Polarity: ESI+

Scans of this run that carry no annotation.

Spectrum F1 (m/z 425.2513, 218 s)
{"ions": [[81.034, 0.10], [81.070, 0.08], [109.101, 0.07], [148.074, 0.08], [168.102, 0.08], [224.128, 0.12], [257.165, 0.10], [282.110, 0.07], [300.183, 0.12], [425.251, 1.00]]}

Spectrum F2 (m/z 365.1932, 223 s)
{"ions": [[81.034, 0.10], [95.049, 0.06], [97.065, 0.08], [126.092, 0.07], [150.091, 0.16], [180.102, 0.09], [229.122, 0.06], [275.176, 0.18], [347.184, 0.11], [365.193, 1.00]]}

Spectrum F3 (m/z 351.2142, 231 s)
{"ions": [[67.055, 0.08], [81.070, 0.08], [91.889, 0.07], [93.070, 0.08], [95.085, 0.13], [109.101, 0.09], [119.086, 0.07], [225.131, 0.08], [279.232, 0.11], [351.214, 1.00]]}

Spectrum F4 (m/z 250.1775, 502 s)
{"ions": [[59.050, 0.09], [80.948, 0.19], [90.977, 0.17], [133.970, 0.09], [142.145, 0.07], [162.877, 0.07], [168.928, 0.07], [204.929, 0.26], [227.945, 0.29], [250.178, 1.00]]}

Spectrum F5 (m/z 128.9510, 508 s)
{"ions": [[77.999, 0.13], [84.045, 0.05], [86.006, 0.08], [87.004, 1.00], [88.953, 0.07], [96.009, 0.08], [111.968, 0.05], [113.964, 0.63]]}
